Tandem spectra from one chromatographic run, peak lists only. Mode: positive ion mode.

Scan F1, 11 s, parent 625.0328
(477.990 42) / (540.007 111) / (622.029 999) / (623.031 179)

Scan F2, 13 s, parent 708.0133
(96.922 83) / (158.965 187) / (174.940 73) / (177.024 99) / (191.076 235) / (203.053 101) / (207.051 90) / (216.922 198) / (219.085 254) / (226.952 244) / (232.898 230) / (234.892 134) / (235.058 74) / (242.924 390) / (248.873 89) / (271.080 206) / (285.094 999) / (286.096 168) / (287.055 82) / (301.068 716) / (317.035 73) / (343.052 153) / (353.079 171) / (359.027 77) / (369.051 86) / (413.028 73) / (533.185 77) / (547.197 268)

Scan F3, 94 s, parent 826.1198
(188.070 300) / (189.074 55) / (203.052 69) / (205.099 120) / (622.028 999) / (623.032 149)

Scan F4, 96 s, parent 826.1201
(188.071 396) / (189.073 47) / (203.053 59) / (205.097 148) / (249.061 40) / (622.028 999) / (623.033 183)

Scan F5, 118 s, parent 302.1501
(72.087 62) / (86.097 242) / (97.027 54) / (98.058 101) / (120.079 56) / (122.018 218) / (125.060 60) / (144.032 182) / (146.036 109) / (158.929 54) / (166.044 118) / (169.044 93) / (175.040 83) / (181.048 342) / (185.165 86) / (188.049 59) / (217.048 482) / (217.134 171) / (218.054 72) / (225.076 330) / (245.129 284) / (260.069 71) / (261.076 999) / (262.077 99) / (287.149 65)

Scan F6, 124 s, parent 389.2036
(84.045 123) / (86.098 104) / (101.069 45) / (102.055 81) / (129.068 226) / (147.076 46) / (150.093 52) / (152.057 999) / (153.063 74) / (167.080 50) / (195.075 54) / (197.127 141) / (198.109 84) / (212.103 100) / (216.124 87) / (240.097 95) / (241.081 59) / (270.194 43) / (309.183 44)

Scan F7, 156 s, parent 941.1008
(320.079 999) / (321.080 125) / (644.009 397) / (646.005 41)

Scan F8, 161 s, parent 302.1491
(104.110 110) / (122.018 355) / (129.025 445) / (136.063 241) / (144.030 134) / (151.039 310) / (153.052 102) / (166.045 238) / (167.035 642) / (173.052 357) / (181.049 827) / (182.052 141) / (184.047 97) / (187.039 93) / (211.061 501) / (217.050 402) / (218.053 88) / (225.076 812) / (226.077 193) / (231.066 293) / (246.051 389) / (257.079 97) / (260.068 90) / (261.075 999) / (262.078 249) / (273.116 160) / (275.091 306) / (295.060 92)

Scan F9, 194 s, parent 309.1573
(104.107 43) / (129.026 309) / (146.037 44) / (151.039 225) / (169.051 44) / (173.052 217) / (181.050 609) / (182.053 71) / (225.076 773) / (226.080 85) / (231.065 279) / (232.069 42) / (242.058 71) / (260.068 159) / (275.092 999) / (276.095 141) / (280.122 68)

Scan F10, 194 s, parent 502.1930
(160.062 225) / (202.109 435) / (203.113 59) / (220.119 999) / (221.122 103) / (502.193 327)

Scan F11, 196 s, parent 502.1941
(110.073 47) / (129.104 52) / (160.062 220) / (173.052 80) / (181.049 49) / (202.108 312) / (203.111 78) / (220.119 999) / (221.122 96) / (225.075 250) / (275.090 212) / (280.122 117) / (309.156 249) / (325.029 46) / (330.111 41) / (391.190 90) / (502.192 309)

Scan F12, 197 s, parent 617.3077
(173.052 52) / (225.076 254) / (275.092 187) / (280.122 174) / (289.942 51) / (309.158 999) / (310.161 49) / (331.954 111) / (345.096 85) / (351.123 49) / (351.958 51) / (353.959 50) / (393.971 212) / (413.975 119) / (415.971 84) / (427.139 300) / (428.147 85) / (455.985 134) / (457.979 46) / (475.994 157) / (477.989 236) / (499.161 177) / (540.007 803) / (558.015 235) / (558.233 570) / (559.237 216) / (560.239 53) / (617.300 43)

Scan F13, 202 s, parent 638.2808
(221.081 999) / (222.084 125) / (579.207 158) / (580.212 63) / (638.279 163)

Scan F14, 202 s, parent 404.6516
(88.022 44) / (110.071 43) / (115.034 52) / (133.043 999) / (134.045 53) / (225.076 135) / (231.064 56) / (275.057 58) / (275.092 244) / (276.093 41) / (319.082 119) / (351.086 57) / (375.114 86) / (383.112 94)

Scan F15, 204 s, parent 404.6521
(86.096 111) / (115.033 65) / (129.103 78) / (133.043 999) / (134.045 61) / (162.022 96) / (164.108 307) / (181.049 135) / (194.115 73) / (196.134 93) / (210.111 90) / (212.126 114) / (225.076 428) / (230.138 467) / (231.064 78) / (263.074 65) / (275.053 122) / (275.090 92) / (319.082 162) / (323.197 444) / (353.206 94) / (355.115 60) / (356.125 64) / (371.218 102) / (375.111 60) / (383.112 121) / (395.116 78) / (396.118 61)

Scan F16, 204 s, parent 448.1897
(148.062 230) / (202.109 72) / (220.120 161) / (225.076 79) / (287.055 999) / (288.058 148) / (382.173 82) / (418.652 496) / (419.154 284) / (419.655 68) / (448.189 51)

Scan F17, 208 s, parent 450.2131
(151.039 185) / (160.062 58) / (195.065 999) / (196.069 97) / (202.108 44) / (216.123 46) / (220.121 53) / (267.133 50) / (287.055 485) / (288.058 77) / (418.654 63)

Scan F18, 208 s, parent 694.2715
(473.144 266) / (474.149 60) / (635.197 999) / (636.200 331) / (637.199 71) / (694.270 354)

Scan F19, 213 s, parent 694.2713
(225.077 458) / (226.079 58) / (231.068 81) / (275.087 33) / (319.082 427) / (320.084 71) / (351.088 37) / (355.117 33) / (383.115 95) / (396.117 35) / (411.107 394) / (412.112 110) / (427.136 47) / (429.121 46) / (455.132 463) / (456.141 92) / (457.136 37) / (473.144 572) / (474.148 149) / (475.147 39) / (481.140 53) / (532.219 566) / (533.219 121) / (534.218 34) / (617.193 54) / (635.202 123) / (636.206 60) / (694.270 999)

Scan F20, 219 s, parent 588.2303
(110.073 51) / (160.063 162) / (202.109 365) / (203.118 55) / (220.119 999) / (221.123 111) / (251.092 69) / (382.175 81) / (551.230 47) / (588.230 474)

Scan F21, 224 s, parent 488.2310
(137.060 60) / (148.061 176) / (202.110 49) / (216.098 84) / (220.119 190) / (244.093 81) / (275.090 44) / (414.130 54) / (429.154 999) / (430.158 272) / (431.158 40) / (486.198 297) / (488.226 44)

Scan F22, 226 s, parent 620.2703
(269.939 63) / (289.942 52) / (291.940 45) / (331.954 104) / (351.960 77) / (381.134 466) / (382.139 110) / (393.970 206) / (399.144 120) / (413.977 129) / (415.973 150) / (455.987 184) / (457.983 67) / (475.996 188) / (477.988 360) / (531.189 58) / (540.006 999) / (541.009 116) / (543.186 196) / (544.187 62) / (558.016 319) / (561.196 401) / (562.199 122) / (620.271 234)

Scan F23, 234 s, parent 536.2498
(70.066 45) / (86.096 42) / (107.050 43) / (110.071 43) / (120.082 43) / (129.102 45) / (136.074 61) / (164.109 45) / (166.073 177) / (175.039 59) / (196.134 47) / (207.066 95) / (211.141 43) / (212.127 50) / (230.137 48) / (251.092 999) / (252.095 172) / (293.152 53) / (339.160 42) / (452.240 67)

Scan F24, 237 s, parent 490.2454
(136.075 45) / (177.054 172) / (195.064 104) / (221.081 999) / (222.085 130) / (225.076 89) / (226.081 41) / (244.092 62) / (281.073 80) / (380.145 120) / (413.123 59) / (429.136 111) / (459.132 60)

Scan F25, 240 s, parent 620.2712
(369.134 58) / (381.134 999) / (382.137 263) / (383.144 52) / (393.971 63) / (399.144 45) / (413.976 43) / (415.972 42) / (455.987 54) / (475.994 67) / (477.990 127) / (540.006 337) / (541.009 41) / (558.015 106) / (561.197 585) / (562.200 180) / (620.270 202)

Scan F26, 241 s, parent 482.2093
(195.066 120) / (303.050 999) / (304.053 260) / (305.057 43)

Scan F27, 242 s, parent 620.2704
(269.939 46) / (289.943 57) / (290.926 52) / (331.955 109) / (351.961 94) / (353.958 44) / (373.965 44) / (381.134 764) / (382.135 203) / (383.144 43) / (393.970 187) / (395.969 44) / (413.977 140) / (415.972 123) / (455.987 190) / (457.981 51) / (475.994 230) / (477.991 410) / (478.987 48) / (540.006 999) / (541.008 92) / (558.016 326) / (559.020 47) / (561.196 433) / (562.199 136) / (620.270 115)

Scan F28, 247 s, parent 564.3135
(70.066 120) / (183.149 70) / (194.118 116) / (195.119 51) / (212.106 43) / (212.129 86) / (215.139 999) / (216.141 106) / (230.138 197) / (248.148 56) / (261.160 113) / (289.154 49) / (291.170 169) / (308.198 50) / (309.181 106) / (316.187 68) / (319.166 56) / (337.179 50)

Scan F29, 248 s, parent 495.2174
(119.049 43) / (145.029 107) / (147.044 77) / (177.055 218) / (221.081 999) / (222.085 156) / (275.093 77) / (427.138 101) / (436.144 238) / (465.680 97) / (466.182 48) / (473.144 183)

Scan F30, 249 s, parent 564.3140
(70.065 78) / (86.098 45) / (164.108 53) / (183.152 43) / (194.119 87) / (195.116 46) / (211.142 48) / (212.130 73) / (215.139 999) / (216.142 117) / (230.140 192) / (248.151 42) / (261.159 103) / (291.172 176) / (309.182 128) / (310.185 42) / (316.187 47) / (319.165 48) / (337.176 45) / (391.233 49) / (505.118 91) / (537.303 47)

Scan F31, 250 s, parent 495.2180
(145.028 92) / (147.044 78) / (177.055 207) / (221.081 999) / (222.084 129) / (225.076 51) / (275.093 66) / (319.081 51) / (427.140 78) / (436.144 179) / (465.681 68) / (466.182 45) / (473.145 145)

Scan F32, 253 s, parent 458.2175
(277.087 57) / (309.112 85) / (366.110 75) / (369.134 282) / (370.137 67) / (381.134 999) / (382.137 263) / (399.144 364) / (400.148 93)

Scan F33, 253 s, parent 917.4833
(226.119 238) / (251.141 65) / (261.124 55) / (279.135 114) / (297.143 58) / (355.162 524) / (356.165 88) / (426.234 62) / (454.230 455) / (455.232 102) / (504.247 72) / (568.299 83) / (585.324 999) / (586.327 369) / (587.328 67) / (603.277 84) / (633.288 192) / (634.286 71) / (702.343 83) / (732.357 157) / (733.353 78) / (833.443 137) / (834.454 67) / (863.448 277) / (864.455 145) / (899.470 217) / (900.475 103) / (917.482 242)

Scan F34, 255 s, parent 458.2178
(137.060 41) / (277.086 66) / (290.093 40) / (309.113 108) / (349.107 43) / (366.110 95) / (369.133 317) / (370.137 79) / (381.133 999) / (382.137 278) / (399.144 282) / (400.147 83)

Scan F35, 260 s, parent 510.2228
(147.044 100) / (165.054 41) / (175.039 90) / (207.066 95) / (251.091 999) / (252.095 155) / (275.092 104) / (299.091 42) / (343.118 45) / (427.142 67) / (451.151 92) / (451.651 48) / (473.145 165) / (474.147 60) / (480.687 45)

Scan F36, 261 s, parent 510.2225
(119.049 41) / (147.044 85) / (175.040 117) / (207.065 160) / (221.080 82) / (251.092 999) / (252.095 164) / (275.091 106) / (427.139 58) / (451.149 64) / (473.144 141)

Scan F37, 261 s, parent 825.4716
(86.097 55) / (115.090 46) / (198.124 88) / (213.162 77) / (226.119 532) / (227.122 100) / (241.154 103) / (327.170 46) / (338.207 41) / (355.162 696) / (356.163 137) / (357.170 49) / (426.236 130) / (437.205 64) / (454.232 474) / (455.234 139) / (567.316 89) / (568.297 56) / (585.326 999) / (586.328 248) / (587.324 51) / (595.309 141) / (596.311 66) / (694.374 152) / (695.377 66) / (825.475 313)

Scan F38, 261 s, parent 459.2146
(175.039 53) / (207.065 73) / (211.097 70) / (251.092 999) / (252.095 149) / (369.135 43) / (381.134 120)

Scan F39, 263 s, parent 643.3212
(70.066 93) / (102.056 92) / (110.074 70) / (120.080 135) / (165.058 68) / (181.099 76) / (198.130 65) / (199.107 73) / (207.066 111) / (209.092 112) / (217.136 103) / (221.082 62) / (230.140 64) / (245.130 73) / (251.097 99) / (263.140 999) / (264.143 180) / (265.142 60) / (274.158 58) / (310.183 71) / (326.167 111) / (343.159 61) / (357.129 111) / (374.171 64) / (451.233 77) / (481.241 79) / (617.324 59) / (634.328 64)

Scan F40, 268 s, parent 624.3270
(120.081 53) / (219.150 51) / (477.990 43) / (540.007 111) / (622.029 999)

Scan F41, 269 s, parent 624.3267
(120.081 46) / (219.149 46) / (477.990 48) / (540.006 123) / (622.029 999)

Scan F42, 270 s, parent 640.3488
(120.082 109) / (199.109 49) / (201.123 42) / (219.147 40) / (227.106 105) / (245.128 59) / (251.092 999) / (252.095 134) / (326.168 88) / (374.173 95) / (473.235 53) / (491.253 55) / (638.314 91)

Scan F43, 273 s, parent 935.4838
(251.093 162) / (622.044 54) / (917.480 60) / (918.489 42) / (935.477 999)

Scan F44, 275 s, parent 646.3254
(107.050 102) / (183.149 127) / (188.070 57) / (205.099 45) / (211.144 108) / (221.082 423) / (311.139 45) / (318.173 42) / (333.063 999) / (334.068 194) / (335.062 88) / (415.239 46) / (590.201 42) / (644.015 75)

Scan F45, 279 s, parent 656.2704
(147.044 109) / (151.039 84) / (175.039 44) / (179.071 126) / (195.065 999) / (196.068 113) / (207.066 341) / (403.140 49) / (597.197 92) / (656.270 135)

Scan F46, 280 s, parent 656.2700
(147.044 107) / (151.039 99) / (175.040 42) / (179.071 164) / (195.065 999) / (196.069 106) / (207.065 443) / (208.069 45) / (227.102 44) / (403.136 70) / (597.194 104) / (598.197 50) / (656.270 123)

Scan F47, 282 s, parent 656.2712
(147.044 149) / (151.039 88) / (175.039 66) / (179.070 152) / (195.065 999) / (196.068 108) / (207.066 573) / (208.069 68) / (403.139 101) / (597.196 132) / (598.196 42) / (656.269 154)

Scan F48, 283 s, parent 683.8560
(120.081 179) / (129.102 120) / (179.071 89) / (181.052 79) / (186.121 76) / (199.111 50) / (207.065 267) / (208.067 44) / (217.133 166) / (219.149 301) / (225.076 999) / (226.079 66) / (227.102 87) / (245.130 58) / (247.146 235) / (248.146 41) / (326.170 135) / (333.179 42) / (403.138 48) / (560.787 73) / (579.316 42) / (622.021 43) / (627.210 66)

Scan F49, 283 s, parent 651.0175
(120.081 159) / (141.102 44) / (147.044 154) / (151.039 116) / (175.039 80) / (179.071 184) / (195.066 999) / (207.066 608) / (217.133 52) / (219.151 155) / (227.105 71) / (245.130 43) / (247.146 60) / (403.140 100) / (597.198 140)

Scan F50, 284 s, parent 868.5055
(868.506 999)

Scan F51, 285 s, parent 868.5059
(868.506 999)

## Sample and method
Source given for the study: food metagenome
MS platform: maXis
Preparation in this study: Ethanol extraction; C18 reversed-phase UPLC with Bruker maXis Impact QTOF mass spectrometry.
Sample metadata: extract: ethanol; material: food; method: C18 RP-UPLC, Bruker maXis Impact QTOF
Title: ONR - Human Diet - QTOF
Accession: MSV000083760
